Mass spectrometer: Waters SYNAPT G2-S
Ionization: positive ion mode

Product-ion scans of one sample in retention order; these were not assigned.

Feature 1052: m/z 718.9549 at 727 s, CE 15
{"mz": [369.8540,447.8216,493.9732,549.8473,565.3494,579.5139,611.3730,617.8561,621.3906,629.3881,639.8123,646.7172,654.7359,669.4236,678.0341,691.4221,691.6000,695.4966,700.1558,703.0235,703.8269,706.2965,706.4616,706.6321,709.9460,716.8264,716.9629,717.4545], "intensity": [47,46,38,44,61,49,56,39,38,44,38,40,42,38,52,56,40,48,53,69,64,45,62,100,40,73,41,49]}

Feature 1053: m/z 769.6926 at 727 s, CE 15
{"mz": [184.0724,471.7834,483.4803,506.8977,537.0786,547.3406,561.3615,622.3939,634.5143,641.9075,676.4196,679.4055,689.1827,691.9377,724.0609,727.7911,728.4453,734.1351,734.9404,749.2904,749.7192,755.2881,757.8804,763.3334,763.4220,763.4586,763.7380,769.7015], "intensity": [100,46,43,43,53,53,51,49,46,44,50,60,58,44,50,57,72,49,50,47,90,51,75,54,58,46,47,77]}

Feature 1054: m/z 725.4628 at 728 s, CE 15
{"mz": [99.0790,369.3889,382.2247,401.2481,429.9373,455.4791,498.1277,557.1481,568.6482,600.6068,606.3797,618.7204,666.4754,669.7598,674.6221,684.0824,691.7727,699.1002,703.0865,705.8406,711.1003,711.4550,714.2865,715.9449,716.1087,716.7990,717.1677,717.5892], "intensity": [45,57,43,75,97,64,73,45,45,72,48,49,47,45,57,75,61,63,50,49,62,83,60,100,80,70,48,93]}

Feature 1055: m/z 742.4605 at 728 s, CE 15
{"mz": [441.9320,463.2865,513.1241,515.1068,543.7289,563.1462,572.3597,590.9764,651.7759,677.1239,679.9191,681.6781,686.0218,692.1400,701.9241,709.1837,710.0344,711.9449,713.1508,716.0760,719.5986,720.9299,728.6630,729.1230,732.4540,733.1345,736.2841,737.0071], "intensity": [52,48,63,63,45,59,45,42,43,54,49,86,48,73,47,54,81,49,72,48,59,64,45,54,96,55,44,100]}

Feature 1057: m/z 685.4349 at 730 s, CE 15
{"mz": [436.2644,454.0297,461.2793,534.3359,546.8183,554.3561,556.8309,565.3605,578.8170,589.6030,607.0407,618.6461,620.9020,621.3821,627.2710,640.7886,652.0677,657.5300,662.9175,670.6306,674.0166,674.1868,674.7545,678.1222,680.4203,682.6887,683.3340,685.4300], "intensity": [40,40,32,30,41,48,30,32,27,34,46,32,29,27,26,44,31,40,31,100,40,39,48,66,38,53,35,50]}

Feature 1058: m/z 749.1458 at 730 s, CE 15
{"mz": [486.0433,524.8455,537.5272,556.4648,574.9601,585.1154,591.8759,593.3652,597.7056,606.3821,617.6390,644.2505,659.0886,666.0875,693.7794,707.2294,711.4656,715.2960,715.4189,717.2438,717.4422,723.6379,724.1141,735.4638,735.6602,736.0667,737.8644,747.3297], "intensity": [46,43,38,39,46,48,82,100,47,40,40,51,55,55,46,40,50,40,40,39,67,50,39,49,78,49,47,60]}

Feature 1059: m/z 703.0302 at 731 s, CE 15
{"mz": [183.1001,184.0733,435.5157,443.7641,477.6730,482.2916,529.5789,543.3058,587.9081,625.8743,633.8792,640.6348,642.4893,650.3801,653.6500,671.0846,673.0906,673.2227,675.2548,676.8542,679.9667,683.0916,691.5486,691.7499,692.0787,694.4221,696.4156,701.4286], "intensity": [35,100,38,49,38,28,28,28,65,28,34,44,37,34,89,28,38,38,47,36,31,38,36,40,31,45,46,29]}

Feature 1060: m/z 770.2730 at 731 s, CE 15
{"mz": [89.0621,402.2411,403.2389,449.9434,472.5490,521.8243,548.8524,550.6208,552.5760,553.3196,605.3732,620.1837,637.6196,685.8876,687.6677,715.4377,726.2651,728.5989,730.6459,744.2711,747.6540,747.8046,752.7593,755.6951,755.8602,759.5118,762.4841,768.4648], "intensity": [53,49,52,60,62,40,42,62,51,41,43,47,50,74,78,66,49,50,62,69,69,41,43,52,100,49,42,52]}

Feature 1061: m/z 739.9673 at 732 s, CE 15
{"mz": [412.2504,422.0518,425.9228,518.7186,547.8392,570.1915,572.0123,578.8192,581.1833,582.3608,613.5857,618.1225,655.3925,661.2910,671.4163,676.6127,684.4114,690.5793,692.0270,706.4310,715.5772,719.2877,721.6345,728.4434,728.6498,729.0688,733.0621,735.8928], "intensity": [47,38,43,74,48,71,34,45,35,36,34,49,40,42,49,47,36,50,34,47,48,49,44,40,49,60,46,100]}

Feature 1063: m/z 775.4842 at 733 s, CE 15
{"mz": [106.0647,190.0344,207.1512,358.0396,466.3057,505.3095,570.2139,578.3437,613.1425,651.6012,670.5993,677.7444,694.0912,710.4370,719.1556,729.4530,731.0622,738.7166,739.9080,739.9805,744.6879,747.9611,764.1085,766.0608,766.9679,767.5620,773.8840,775.4772], "intensity": [36,34,40,36,37,53,35,34,52,40,74,54,63,53,72,38,43,55,100,77,63,36,44,79,82,40,35,43]}

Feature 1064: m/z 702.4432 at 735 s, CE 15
{"mz": [86.0958,86.1082,184.0719,184.0770,191.1247,259.1689,398.4825,452.7616,470.2715,497.7146,515.8278,519.3344,527.3347,541.3028,562.3441,582.9446,620.8854,629.3831,631.3926,643.8964,659.9280,661.8101,673.1517,688.0406,694.4291,699.3582,700.4484,702.4354], "intensity": [40,32,74,30,32,31,27,27,31,40,25,28,26,25,34,34,30,37,40,32,62,34,36,33,77,47,27,100]}

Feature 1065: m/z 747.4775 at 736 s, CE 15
{"mz": [184.0742,359.7060,469.2978,496.8118,501.3081,524.5505,533.3178,574.4756,584.1426,604.1212,657.1672,660.0860,671.2911,685.3917,690.5463,694.5982,711.2510,716.4539,721.4564,723.4441,729.0571,732.4599,735.1173,735.6162,736.4759,738.0782,745.4757,747.4730], "intensity": [96,68,68,55,57,58,57,48,71,52,100,64,49,97,66,66,52,46,57,83,70,54,50,57,86,61,51,71]}

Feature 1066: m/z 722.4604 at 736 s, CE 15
{"mz": [133.0860,415.9249,445.9526,456.2679,456.3825,457.2778,462.7545,487.6764,491.2834,538.6498,542.4872,545.3765,562.6837,583.3631,591.3699,603.3671,610.5657,650.7345,652.3231,656.8107,661.9155,666.4745,673.3849,675.8337,698.6732,711.9930,713.1486,717.1951], "intensity": [51,68,51,58,52,100,61,64,50,52,45,47,58,61,47,54,74,90,52,52,49,50,45,46,70,89,73,79]}

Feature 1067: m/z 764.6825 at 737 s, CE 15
{"mz": [68.9398,68.9625,423.2568,475.3068,497.7178,514.3112,526.6771,542.8528,544.5961,548.0900,549.3278,577.5776,579.5190,593.3270,623.7877,714.1045,730.6181,730.7827,737.3699,738.4609,742.6690,749.8873,751.4410,753.6287,755.6345,758.7111,762.9632,764.6858], "intensity": [23,24,23,23,24,38,22,42,23,25,24,26,24,100,29,43,22,58,25,42,36,59,22,22,41,36,29,42]}

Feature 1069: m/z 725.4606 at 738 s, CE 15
{"mz": [176.0061,272.0137,392.6899,418.7575,478.9113,542.4995,556.0905,561.6432,567.3420,591.9277,602.5968,614.3574,615.9763,628.1623,630.9531,636.3925,636.7299,643.4059,644.4125,687.5868,690.2432,700.9593,707.1656,711.4469,716.4520,720.3545,721.2351,725.4544], "intensity": [28,25,25,20,20,24,31,38,22,21,19,21,23,26,21,20,21,21,23,22,25,21,100,26,28,28,20,37]}

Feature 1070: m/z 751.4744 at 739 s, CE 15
{"mz": [331.9546,387.2370,391.9052,465.7511,498.5553,500.9062,503.8095,504.3123,529.3286,541.9140,616.3795,621.3848,648.8036,668.8884,706.4448,709.2341,709.4453,712.5820,714.7885,725.6330,731.4565,736.7453,741.6083,742.9560,743.2989,743.8311,744.5941,745.5921], "intensity": [64,52,72,42,85,51,45,46,60,52,65,57,51,86,51,62,69,98,62,70,69,45,68,100,57,86,43,67]}

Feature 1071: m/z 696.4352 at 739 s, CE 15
{"mz": [331.1733,430.7808,439.0057,481.9402,509.9795,553.9425,554.1490,556.3380,558.0131,562.1524,571.3563,578.3668,582.2197,606.0391,613.8806,615.7341,616.5700,641.9620,645.3873,647.1180,647.7295,662.8618,673.5573,682.1932,682.2338,684.2744,689.9053,694.7594], "intensity": [50,67,63,60,46,46,73,55,73,67,47,58,71,51,70,58,74,100,48,50,96,41,61,52,58,63,53,58]}

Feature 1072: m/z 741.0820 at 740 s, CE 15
{"mz": [235.1488,432.8366,459.5463,478.4967,490.5421,510.3279,578.5990,607.3652,608.6944,628.0279,631.7266,638.1323,645.3893,648.6087,666.4349,691.1718,707.4498,708.0892,709.4435,711.7169,723.6437,726.2127,727.4569,728.9940,732.7272,733.4741,737.0631,741.0823], "intensity": [31,30,35,27,48,39,26,29,33,41,27,28,46,36,27,31,34,33,32,26,40,39,27,26,32,32,27,100]}

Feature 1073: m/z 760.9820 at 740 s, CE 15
{"mz": [89.0612,184.0735,362.7037,415.2837,434.2656,465.9281,513.6580,575.6464,592.2839,636.1293,647.6831,657.9119,665.1493,669.6772,693.4325,702.0544,714.7676,715.6434,720.1812,728.4434,729.7829,738.4642,739.9590,740.7824,748.3052,750.0948,755.0491,757.6717], "intensity": [62,92,50,50,63,59,61,77,60,53,79,67,82,77,52,60,69,58,95,100,88,53,55,74,63,51,68,61]}

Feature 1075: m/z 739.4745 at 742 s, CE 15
{"mz": [151.0859,298.7670,322.7789,359.9737,372.7075,473.1319,500.5490,540.0762,556.5855,562.1057,582.8535,633.3678,651.8893,662.1314,677.3054,692.4547,701.7964,703.8843,717.1583,718.6142,722.6378,725.8900,728.4685,728.8745,729.7864,729.9688,733.6472,739.4664], "intensity": [25,32,32,27,39,34,29,26,29,40,33,46,32,45,30,30,38,41,27,24,36,39,24,26,46,24,24,100]}

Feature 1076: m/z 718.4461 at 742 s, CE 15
{"mz": [384.8933,454.2672,506.9023,510.1027,527.3275,534.3369,549.2571,549.9309,558.0062,568.7382,581.3549,594.4219,601.9666,605.9764,611.3947,614.3652,615.7758,617.6009,620.3712,620.8890,631.6716,676.9363,689.7855,692.4283,705.8464,709.4285,714.5364,718.4395], "intensity": [52,39,33,50,37,42,42,44,41,46,36,33,46,37,34,35,52,43,62,78,70,38,75,37,47,39,52,100]}

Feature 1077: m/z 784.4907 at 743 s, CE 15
{"mz": [512.9133,518.9995,569.1980,577.0386,582.7315,637.2006,666.3969,670.4325,683.9903,703.4463,707.2281,723.6224,730.6019,735.5574,735.8378,743.4171,743.4614,746.1375,747.6342,759.6074,772.8686,773.6872,775.2033,775.4433,778.9268,782.7193,782.8172,784.5005], "intensity": [60,42,46,42,61,39,42,73,39,38,57,49,52,38,100,43,98,41,58,72,44,60,68,40,59,73,46,81]}

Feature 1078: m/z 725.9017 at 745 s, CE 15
{"mz": [133.0853,440.1325,461.2696,473.8712,482.2954,486.5284,497.2989,533.0937,533.8329,542.4846,543.4927,549.4997,586.7675,609.3884,610.0851,626.0032,663.8929,666.4835,671.9312,682.0275,701.6257,704.9226,711.2453,714.6522,716.1191,718.7797,719.8857,721.9966], "intensity": [71,100,37,40,42,51,37,43,66,37,36,48,47,41,41,44,46,41,84,42,50,42,48,46,38,51,55,66]}

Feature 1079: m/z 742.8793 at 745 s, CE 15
{"mz": [180.1034,310.9123,402.2344,493.5581,523.6603,537.5192,547.3471,553.3325,577.6682,581.3548,582.3742,630.7354,636.4093,641.4107,650.3865,652.6398,653.4041,654.7399,669.7560,683.1943,690.2690,696.6127,702.9243,703.2245,711.1017,727.4419,732.7895,741.3226], "intensity": [36,35,36,37,38,61,35,100,44,89,38,45,45,37,36,36,50,52,37,42,41,36,48,42,37,40,84,36]}

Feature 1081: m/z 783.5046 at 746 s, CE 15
{"mz": [86.0961,184.0718,453.8344,472.9656,551.0944,554.8066,563.5189,581.6273,635.1486,656.5978,686.4258,717.4310,732.9490,741.6254,744.9074,747.5790,755.4556,759.6724,762.4631,764.8095,766.3619,767.5491,768.2283,769.2569,770.6229,779.5886,780.6428,783.5035], "intensity": [29,67,27,32,41,24,27,24,33,53,41,35,45,25,39,27,34,45,30,26,34,56,31,29,30,29,27,100]}

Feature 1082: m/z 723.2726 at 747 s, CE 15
{"mz": [227.1245,324.9163,366.7158,442.8806,458.2954,466.8911,480.0662,490.9784,520.3115,521.3175,527.6482,552.0161,604.9456,620.2381,632.6251,666.2404,669.3787,680.2596,680.4105,688.2210,711.6026,711.6195,712.0906,712.2740,713.0145,714.2794,716.1087,718.3440], "intensity": [31,33,52,43,35,37,52,37,34,67,48,41,30,52,32,47,53,100,32,38,49,58,50,31,43,41,40,41]}

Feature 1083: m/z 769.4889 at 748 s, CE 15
{"mz": [184.0737,282.1642,416.2608,481.3215,508.3244,529.5784,540.2650,540.3315,560.0970,560.1437,614.3630,622.0365,627.5760,635.8804,651.4319,668.7793,680.7117,695.4291,708.4570,727.8333,729.6532,755.4727,757.4446,759.2148,759.8010,761.4955,764.4582,765.1002], "intensity": [76,49,41,42,55,37,39,60,54,54,39,52,68,39,45,45,63,100,38,51,49,58,40,65,39,47,51,38]}

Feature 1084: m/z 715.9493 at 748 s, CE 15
{"mz": [177.1139,187.1145,356.2071,455.2727,466.2657,506.8300,515.5769,543.3314,567.8379,583.0231,594.0134,601.3770,623.7023,625.7806,632.7049,634.4133,651.1552,658.9071,666.4075,673.1475,678.4420,680.9174,684.0773,702.2389,703.5132,703.9248,704.2621,708.2001], "intensity": [31,41,38,32,43,62,31,34,40,30,42,38,30,34,29,33,35,82,31,54,28,27,35,33,100,32,29,40]}

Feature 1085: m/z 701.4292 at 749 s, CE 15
{"mz": [159.1389,184.0737,189.1441,226.9521,241.1682,389.2516,424.2667,446.2598,456.2818,456.9310,526.0696,527.2994,527.4380,557.3487,575.5880,580.7579,599.8613,621.3780,624.1578,633.7417,643.2213,646.3971,660.0860,661.9222,674.9194,675.1581,681.4589,684.7567], "intensity": [26,100,16,16,22,15,53,20,20,15,16,15,45,17,18,22,20,21,16,19,17,17,39,16,23,19,25,23]}

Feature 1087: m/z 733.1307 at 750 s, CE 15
{"mz": [303.2716,454.4605,472.5270,475.0539,544.9170,557.3282,585.3441,585.6955,601.5707,618.8810,631.1813,651.0319,665.9181,669.3877,675.4186,679.4910,687.0884,706.5205,709.4454,710.0732,712.2970,723.7054,724.6437,726.7339,727.7652,728.8328,731.0462,731.2620], "intensity": [25,35,28,27,26,40,27,31,24,32,26,31,27,27,32,41,51,38,45,27,25,40,47,39,39,41,31,100]}
